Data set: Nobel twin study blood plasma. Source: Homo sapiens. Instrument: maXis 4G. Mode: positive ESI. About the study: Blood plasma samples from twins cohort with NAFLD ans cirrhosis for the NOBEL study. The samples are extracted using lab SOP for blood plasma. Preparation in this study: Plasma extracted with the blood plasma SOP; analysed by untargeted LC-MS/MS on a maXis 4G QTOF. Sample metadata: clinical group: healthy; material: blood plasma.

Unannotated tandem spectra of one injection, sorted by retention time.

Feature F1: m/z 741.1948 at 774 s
large, >20%: 149.0458 167.0577 225.0440 239.0950 299.0626 359.0280 429.0926 503.1062 | medium, 5-20%: 281.0481 300.0614 355.0705 415.0343 504.1079 603.5404

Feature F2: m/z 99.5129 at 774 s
large, >20%: 88.0044 97.0093 98.0076 | medium, 5-20%: 78.9978 79.9988 83.9989 88.9987 94.0012 97.1021

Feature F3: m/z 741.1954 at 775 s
large, >20%: 149.0461 167.0575 225.0434 239.0965 281.0527 299.0641 300.0614 359.0302 429.0889 503.1078 | medium, 5-20%: 147.0670 184.0762 415.0397 504.1116

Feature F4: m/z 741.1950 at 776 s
large, >20%: 184.0747 281.0523 299.0632 300.0656 503.1100 603.5336 | medium, 5-20%: 91.0582 149.0455 239.0934 326.9646 355.0632 359.0334 360.0235 429.0915

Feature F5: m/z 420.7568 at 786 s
large, >20%: 86.0963 123.0830 124.9950 143.0002 163.0150 184.0762 189.0097 229.0316 335.1476 337.1700 338.1728 363.1842 365.1878 413.7365

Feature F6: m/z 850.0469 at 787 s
large, >20%: 808.0001 809.0012 | medium, 5-20%: 175.9901 227.9267 245.9391 319.9308 563.9659 655.9759 675.9816 810.0012 850.0397 | small, <5%: 299.9310 348.9788 543.9630

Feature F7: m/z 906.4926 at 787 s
large, >20%: 305.9828 906.4939 | medium, 5-20%: 86.0957 146.9829 246.9033 285.0080 303.9919 306.9750 307.9827 441.2336 904.4962 | small, <5%: 163.1604 184.0664 262.9487

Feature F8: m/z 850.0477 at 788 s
large, >20%: 808.0028 | medium, 5-20%: 675.9779 809.0010 850.0443 | small, <5%: 184.0750 227.9269 245.9391 248.9142 258.9631 299.9257 391.9325 543.9646 563.9715 655.9711

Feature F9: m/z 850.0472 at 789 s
large, >20%: 808.0000 | medium, 5-20%: 245.9381 675.9863 676.9808 809.0043 850.0459 | small, <5%: 227.9291 243.9402 246.9211 248.9173 299.9300 305.9785 319.9360 339.9408

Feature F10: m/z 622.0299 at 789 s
large, >20%: 622.0284 | medium, 5-20%: 540.0088 | small, <5%: 204.9702 229.9284 246.9190 247.9295 268.9319 269.9377 393.9605 413.9803 455.9904 477.9836 540.9984 558.0258

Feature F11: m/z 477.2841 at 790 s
large, >20%: 477.2836 | medium, 5-20%: 139.1134 363.1800 475.3139 | small, <5%: 85.0677 104.1064 107.0834 109.0998 123.0408 171.0095 181.0832 224.0883 397.8906 475.2238

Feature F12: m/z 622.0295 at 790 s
large, >20%: 622.0300 | medium, 5-20%: 246.9249 289.9427 329.9571 477.9903 540.0109 | small, <5%: 227.9280 243.9467 245.9317 267.9440 287.9471 290.9326 393.9750 558.0178

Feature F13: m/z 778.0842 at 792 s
large, >20%: 184.0740 | medium, 5-20%: 125.0003 693.9893 736.0317 | small, <5%: 86.0980 387.2932 694.9958

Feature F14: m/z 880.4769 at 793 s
large, >20%: 184.0754 268.0009 284.0007 305.9827 880.4789 | medium, 5-20%: 102.0928 240.0982 285.0008 306.9808 363.1830 531.8668 866.4955 877.4797 878.4813

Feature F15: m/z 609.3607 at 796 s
large, >20%: 609.3616 | small, <5%: 135.0301 137.0550 223.0981 308.2864 325.3234 340.1254 355.0782 496.4217 525.9872 563.5486 592.7382 606.4125 607.3217

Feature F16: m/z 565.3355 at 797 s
large, >20%: 565.3380 | medium, 5-20%: 283.2809 310.3156 | small, <5%: 80.9493 115.0752 115.9672 147.0658 179.1076 191.1051 241.1394 282.2778 311.1469 453.2147 493.2445

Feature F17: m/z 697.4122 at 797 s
large, >20%: 697.4142 | small, <5%: 116.9257 123.0461 125.0616 159.1043 185.0758 213.0050 224.0213 227.0231 240.1019 331.1414 375.8792 451.2888 680.4801

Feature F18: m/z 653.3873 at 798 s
large, >20%: 653.3884 | medium, 5-20%: 227.0879 | small, <5%: 168.9949 217.0459 232.1792 243.0794 279.1150 291.2019 315.1494 331.1468 403.1924 404.1901 405.2289 490.6869

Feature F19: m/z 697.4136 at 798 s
large, >20%: 697.4180 | small, <5%: 111.0434 124.1044 155.0755 170.0473 212.0264 260.0853 295.1229 335.1892 339.1711 359.1777 361.1895 369.3728 372.1270

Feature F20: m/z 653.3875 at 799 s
large, >20%: 653.3891 | small, <5%: 107.0715 163.1086 199.0598 253.0144 263.1640 275.0273 278.2605 282.2714 325.0211 363.1726 399.3022 649.4331 650.3640

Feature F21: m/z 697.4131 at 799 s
large, >20%: 697.4133 | medium, 5-20%: 681.4685 | small, <5%: 115.0089 121.0955 139.0710 170.0540 197.0789 214.1133 218.0691 308.3041 329.2177 364.2585 627.0018 695.5456

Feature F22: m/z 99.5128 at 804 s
large, >20%: 88.0039 97.0097 | medium, 5-20%: 78.9995 89.0022 93.0042 97.1228 98.0105 | small, <5%: 79.9954 96.8751

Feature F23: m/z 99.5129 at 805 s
large, >20%: 88.0049 97.0099 98.0102 | medium, 5-20%: 78.9991 81.0703 93.0024 97.1187

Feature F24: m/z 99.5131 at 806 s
large, >20%: 78.9984 88.0049 97.0107 98.0068 | medium, 5-20%: 79.9940 81.0714 84.9966 | small, <5%: 89.0008

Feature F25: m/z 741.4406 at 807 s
large, >20%: 184.0741 741.4413 | medium, 5-20%: 299.0585 355.0670 | small, <5%: 110.1014 144.1487 185.0810 197.0844 201.1648 214.0704 224.1017 228.0841 241.1059 267.0089

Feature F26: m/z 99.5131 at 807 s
large, >20%: 88.0054 97.0101 98.0084 | medium, 5-20%: 78.9987 89.0037 | small, <5%: 76.9324

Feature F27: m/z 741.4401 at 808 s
large, >20%: 184.0726 741.4399 | medium, 5-20%: 86.0981 227.0914 | small, <5%: 151.0697 221.0864 281.9677 285.0094 373.2015 429.0956 433.3157 603.5355 695.4505 698.9318

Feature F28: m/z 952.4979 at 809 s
large, >20%: 184.0728 784.5841 | medium, 5-20%: 124.9995 235.2167 597.4834 780.5663 785.4633 785.5969 786.6002 806.5692 807.5633 807.5966 906.4915 909.4874

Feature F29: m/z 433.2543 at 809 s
large, >20%: 321.1315 433.2593 | medium, 5-20%: 109.1023 123.0450 137.0561 143.0713 173.0964 241.1329 259.1442 261.9003 302.0316 303.9890 389.3016 392.1421

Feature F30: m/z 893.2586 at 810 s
large, >20%: 149.0457 207.0315 225.0426 239.0948 267.0024 281.0517 285.0117 299.0639 355.0695 356.0722 359.0287 371.1027 429.0899 445.1268

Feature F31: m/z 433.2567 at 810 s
large, >20%: 433.2573 | medium, 5-20%: 112.0877 115.9599 123.0464 159.0636 188.1612 208.9183 249.1906 251.0043 307.1713 370.6792 402.3917 426.2986 429.1609

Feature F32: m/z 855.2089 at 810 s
large, >20%: 184.0756 225.0404 285.0056 300.0646 301.0585 355.0713 357.0701 359.0288 371.1049 373.0985 445.1187 808.9983 855.2021 | medium, 5-20%: 356.0685

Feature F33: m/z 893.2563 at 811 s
large, >20%: 149.0437 207.0335 223.0649 266.9965 281.0508 285.0092 299.0645 355.0698 356.0686 357.0724 359.0302 371.1015 429.0854 445.1220

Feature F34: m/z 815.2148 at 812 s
large, >20%: 184.0747 239.0960 299.0627 355.0709 356.0673 | medium, 5-20%: 167.0581 221.0857 281.0520 300.0605 357.0736 429.0862 430.0920 503.1104 811.6096

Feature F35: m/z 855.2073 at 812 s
large, >20%: 184.0744 281.0562 286.0200 299.0656 300.0522 355.0705 356.0807 357.0695 371.1032 372.1033 373.0988 431.0844 809.0112 855.2107

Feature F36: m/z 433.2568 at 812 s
large, >20%: 433.2562 | medium, 5-20%: 95.0836 99.0439 104.0632 119.0839 137.0604 184.0813 212.0579 231.9301 255.1120 313.2109 359.2257 417.4206 431.3028

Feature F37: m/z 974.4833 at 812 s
large, >20%: 146.9828 623.4954 806.5601 807.5782 | medium, 5-20%: 95.0850 104.1088 183.0612 492.3438 602.5143 624.5107 747.5024 808.5639 909.4616 957.7386

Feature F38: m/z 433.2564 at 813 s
large, >20%: 433.2585 | medium, 5-20%: 113.0602 125.0027 139.0751 157.0166 163.0103 191.1862 209.0713 231.0306 255.9060 293.6909 308.1517 332.2116 373.1877

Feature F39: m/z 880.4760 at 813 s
large, >20%: 184.0731 283.9982 305.9831 880.4686 | medium, 5-20%: 123.1177 223.0768 281.9882 303.9848 464.9035 479.3371 528.3568 571.0476 715.9237 878.4788

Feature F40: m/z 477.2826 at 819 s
large, >20%: 477.2823 | medium, 5-20%: 147.0827 475.3832 | small, <5%: 80.9483 83.0838 99.0466 121.0164 123.0880 155.0882 177.0888 187.9948 251.0550 364.1756 421.2315

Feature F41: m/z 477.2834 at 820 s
large, >20%: 477.2833 | small, <5%: 121.0166 144.9932 190.9059 194.0848 199.1592 243.0809 247.2545 248.9503 250.2661 251.0496 321.9210 359.1796 364.1791

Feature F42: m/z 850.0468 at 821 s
large, >20%: 808.0011 | medium, 5-20%: 245.9366 319.9346 809.0046 850.0450 | small, <5%: 175.9895 227.9274 228.9101 236.9598 247.9302 299.9280 305.9806 359.9524 675.9711

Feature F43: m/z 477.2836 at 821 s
large, >20%: 477.2836 | medium, 5-20%: 419.2353 475.3880 | small, <5%: 86.0944 113.1321 126.0293 135.1267 141.0304 155.0689 180.1101 206.9178 246.0774 420.2366 475.2748

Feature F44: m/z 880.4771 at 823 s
large, >20%: 190.9009 267.9994 284.0022 305.9809 306.9879 478.3287 479.3387 867.4883 880.4706 | medium, 5-20%: 184.0719 265.9828 287.1502 559.8385 877.4794

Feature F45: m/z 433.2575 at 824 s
large, >20%: 433.2539 | medium, 5-20%: 97.1068 115.0776 123.1224 190.9068 191.1102 193.0066 211.1025 261.1870 285.1839 359.1688 415.2538 431.2337 431.3029

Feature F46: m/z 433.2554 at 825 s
large, >20%: 433.2570 | medium, 5-20%: 111.0774 153.0545 183.1033 184.0734 190.9038 209.1148 211.0191 226.9223 247.0949 311.3015 375.3299 | small, <5%: 90.9756 200.8850

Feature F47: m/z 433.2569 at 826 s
large, >20%: 433.2596 | medium, 5-20%: 97.0648 117.9583 164.0844 173.0285 185.0112 248.1272 251.1253 280.9130 304.1327 375.2501 377.1828 407.8388 431.2439

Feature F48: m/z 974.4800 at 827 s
large, >20%: 146.9814 147.9850 184.0725 263.2409 285.0158 623.5054 747.5027 806.5710 807.5693 808.5862 | medium, 5-20%: 125.0008 193.0025 268.0114 601.5320

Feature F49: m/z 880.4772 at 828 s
large, >20%: 104.1076 283.9966 305.9827 306.9870 602.5220 878.4810 880.4718 | medium, 5-20%: 167.0750 250.9508 478.3343 575.2195 854.9569 877.4973 877.5604

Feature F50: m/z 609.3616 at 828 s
large, >20%: 609.3615 | small, <5%: 126.0304 138.0275 184.0758 223.0646 244.1330 298.1595 310.3174 324.2935 356.0704 594.3495 606.4196 607.3052 607.5753

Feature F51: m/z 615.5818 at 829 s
large, >20%: 615.5813 | medium, 5-20%: 81.0323 83.0860 133.9739 206.9662 245.9390 250.9987 257.0396 267.0490 279.1165 293.1372 367.1721 423.2552 555.2471

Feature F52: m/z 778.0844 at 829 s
large, >20%: 184.0741 693.9920 | medium, 5-20%: 125.0014 736.0386 | small, <5%: 86.0975 146.9824 225.9304 449.9579 561.9679 693.9202 694.9915 737.0442 778.0904

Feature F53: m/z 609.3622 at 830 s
large, >20%: 609.3632 | small, <5%: 75.0270 140.0460 155.0341 183.0643 197.0786 223.0345 239.0853 243.1226 310.3069 342.1626 593.3272 607.3677 607.4379

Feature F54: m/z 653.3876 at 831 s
large, >20%: 653.3878 | small, <5%: 124.0476 139.0091 191.0704 197.0400 271.1205 315.1451 331.1765 344.7395 351.1817 367.2126 375.2053 493.5941 609.4200

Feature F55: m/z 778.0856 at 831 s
large, >20%: 184.0740 693.9916 | medium, 5-20%: 124.9998 694.9856 736.0403 | small, <5%: 86.0974 146.9828 225.9315 317.9350

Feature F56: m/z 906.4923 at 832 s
large, >20%: 305.9803 306.9845 906.4919 | medium, 5-20%: 96.0921 104.1080 146.9823 147.0657 183.0812 246.9092 268.0087 297.1281 381.0058 741.4293 904.4901

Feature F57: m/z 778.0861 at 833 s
large, >20%: 184.0745 693.9923 | medium, 5-20%: 125.0007 694.9966 736.0389 | small, <5%: 146.9830 317.9405 429.9560 449.9597 737.0473 778.0928

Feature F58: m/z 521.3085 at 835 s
large, >20%: 521.3089 | medium, 5-20%: 299.0606 | small, <5%: 107.0131 121.0985 124.0440 177.1349 184.0722 265.2709 268.3056 335.0360 403.2812 418.2101 449.2153 518.3809

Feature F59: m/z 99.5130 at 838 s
large, >20%: 88.0049 97.0098 | medium, 5-20%: 76.9321 78.9990 98.0082

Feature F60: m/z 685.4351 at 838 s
large, >20%: 685.4427 | medium, 5-20%: 123.0428 226.0605 266.9987 369.3641 | small, <5%: 165.1631 183.0610 188.8947 193.1991 215.1767 222.0877 231.9421 352.3293 597.9527

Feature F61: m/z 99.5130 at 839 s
large, >20%: 88.0049 97.0104 98.0082 | medium, 5-20%: 79.9996 84.9441 89.0005

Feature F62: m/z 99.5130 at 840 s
large, >20%: 79.9975 88.0042 89.0027 97.0099 98.0076 | medium, 5-20%: 81.0501 94.0047

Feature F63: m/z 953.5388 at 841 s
large, >20%: 163.1121 184.0746 205.1243 563.2326 564.2371 619.2933 620.2876 675.3492 676.3527 729.2909 731.4208 732.4244 784.5940 785.5877

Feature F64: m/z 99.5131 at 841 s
large, >20%: 88.0048 89.0010 97.0113 98.0092 | medium, 5-20%: 79.0002 | small, <5%: 82.0659

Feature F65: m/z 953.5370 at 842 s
large, >20%: 86.0979 149.0623 163.1090 184.0743 305.9774 415.1792 563.2227 619.2908 676.3414 784.5878 785.4644 785.5796 806.5666 | medium, 5-20%: 907.4971

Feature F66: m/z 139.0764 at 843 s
large, >20%: 139.0755 | medium, 5-20%: 80.9466 116.9731 | small, <5%: 79.0226 115.9648

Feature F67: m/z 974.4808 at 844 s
large, >20%: 146.9841 623.5067 806.5772 807.5616 | medium, 5-20%: 215.1056 389.9069 500.7006 601.5172 624.5115 625.5312 705.0663 747.5057 753.4192 808.5914

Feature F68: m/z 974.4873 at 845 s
large, >20%: 146.9845 806.5591 807.5743 | medium, 5-20%: 173.1572 235.9725 239.2410 288.9766 405.9026 544.8400 601.5276 603.5364 624.5092 747.4969 806.4383

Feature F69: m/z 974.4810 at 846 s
large, >20%: 146.9837 623.5109 624.4977 747.4975 806.5727 807.5715 808.5881 | medium, 5-20%: 86.0967 295.1208 307.9911 354.6748 357.0585 429.1078 809.5756

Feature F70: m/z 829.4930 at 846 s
large, >20%: 146.9814 183.0613 184.0755 357.1539 827.4458 829.4968 | medium, 5-20%: 164.0760 353.2101 373.1857 420.1376 426.2662 477.9792 498.9247 502.3364

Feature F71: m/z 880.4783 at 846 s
large, >20%: 97.1057 101.9448 154.9978 184.0732 195.9910 220.8931 251.1247 293.9818 305.9839 306.9843 433.2236 478.3271 617.5046 880.4661

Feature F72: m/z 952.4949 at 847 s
large, >20%: 184.0738 784.5842 | medium, 5-20%: 185.0786 209.0744 263.2296 305.9833 337.1505 447.2245 617.5311 785.4661 806.5561 906.4666 906.5139 907.4814

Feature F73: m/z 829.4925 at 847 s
large, >20%: 184.0760 264.2761 829.4877 | medium, 5-20%: 146.9807 182.0882 209.8228 227.0957 267.1601 313.2052 382.2107 536.3481 773.5231 808.0092 826.4508

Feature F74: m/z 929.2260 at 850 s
large, >20%: 184.0740 225.0447 226.0448 285.0065 299.0594 305.9821 355.0636 357.0691 361.0291 371.1013 372.1090 430.0900 925.0120 929.2252

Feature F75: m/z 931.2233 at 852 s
large, >20%: 146.9844 184.0742 209.0379 225.0496 287.0176 305.9823 306.9808 343.0100 355.0745 356.0751 373.0969 394.7314 929.2313 931.2243

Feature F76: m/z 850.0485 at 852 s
large, >20%: 808.0021 809.0047 | medium, 5-20%: 227.9261 245.9354 248.9169 675.9828 850.0505 | small, <5%: 228.9119 234.9672 246.9235 247.9371 299.9260 543.9593 809.9968

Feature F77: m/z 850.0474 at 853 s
large, >20%: 808.0018 | medium, 5-20%: 228.9117 245.9395 675.9842 809.0056 810.0044 850.0530 | small, <5%: 175.9880 225.9334 236.9613 248.9183 359.9479 693.9831 807.9033

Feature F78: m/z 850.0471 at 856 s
large, >20%: 808.0008 | medium, 5-20%: 675.9866 808.9965 850.0367 | small, <5%: 175.9851 212.9184 227.9254 248.9216 411.9542 502.3229 563.9637 655.9711 807.8227 809.9946

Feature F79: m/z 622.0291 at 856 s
large, >20%: 622.0287 | medium, 5-20%: 262.2550 393.9734 | small, <5%: 137.0590 269.9351 270.0010 287.9536 352.9568 418.5114 477.9869 540.0152 602.5770 603.5930 619.4011

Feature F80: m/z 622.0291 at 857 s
large, >20%: 622.0314 | medium, 5-20%: 190.9032 262.2520 540.0052 | small, <5%: 248.9868 250.2560 254.9214 280.2635 393.9652 455.9809 478.0024 558.0184 602.5992 619.3419

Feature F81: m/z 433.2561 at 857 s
large, >20%: 433.2570 | medium, 5-20%: 97.1019 158.9612 257.0310 309.1131 320.7100 417.3123 | small, <5%: 83.0221 98.9194 190.1381 207.1319 212.9951 268.7780 366.1131

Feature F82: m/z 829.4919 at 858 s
large, >20%: 143.0096 146.9831 184.0709 507.2515 773.5100 826.0747 829.5009 | medium, 5-20%: 239.0831 243.0878 307.1866 727.6298 785.5839 808.7137 827.4006

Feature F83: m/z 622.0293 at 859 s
large, >20%: 262.2517 622.0298 | medium, 5-20%: 243.9387 245.9386 269.9347 287.9554 329.9529 477.9874 540.0085 602.5887 603.5870 619.4167 620.4105 | small, <5%: 288.9323

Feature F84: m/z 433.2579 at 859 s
large, >20%: 433.2592 | medium, 5-20%: 113.0625 197.0799 198.0487 204.1499 210.0562 228.0354 268.9454 283.0766 315.1969 363.1569 389.1761 413.7567 431.3553

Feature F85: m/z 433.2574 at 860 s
large, >20%: 433.2545 | medium, 5-20%: 431.2595 | small, <5%: 90.9784 99.0444 113.0626 123.1186 137.0580 147.1284 184.9972 186.0745 198.0140 198.8641 212.0780 431.1963

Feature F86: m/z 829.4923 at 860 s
large, >20%: 146.9838 184.0701 185.0717 627.5356 825.5399 829.4929 | medium, 5-20%: 121.0640 190.9021 196.0694 265.2600 279.1197 377.0085 808.5846 826.7717

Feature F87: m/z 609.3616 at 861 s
large, >20%: 609.3607 | small, <5%: 139.0800 183.0680 223.0616 271.1188 275.9900 295.1557 299.1314 309.1744 355.0862 375.1731 563.3540 564.6627 591.0624

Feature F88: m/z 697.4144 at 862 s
large, >20%: 697.4154 | medium, 5-20%: 190.9039 | small, <5%: 80.9492 121.0990 183.0613 192.9973 199.0526 206.8904 225.0372 357.1607 377.1942 467.2067 694.4745 695.4221

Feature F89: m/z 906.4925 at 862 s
large, >20%: 254.1073 305.9802 742.4437 906.4852 | medium, 5-20%: 82.9447 104.1079 123.0323 184.8992 258.8900 289.9866 313.1255 478.3281 638.4887 679.2212

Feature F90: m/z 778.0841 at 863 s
large, >20%: 184.0739 693.9905 | medium, 5-20%: 86.0953 124.9993 146.9832 575.5025 694.9952 736.0406 778.0835 | small, <5%: 243.9430 246.9244 597.4944 695.9973 737.0436

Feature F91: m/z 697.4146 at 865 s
large, >20%: 697.4154 | medium, 5-20%: 184.0766 190.9040 228.0956 | small, <5%: 123.0414 167.0659 183.0648 191.9007 259.0933 316.1783 359.1631 359.8270 475.2112 695.4173
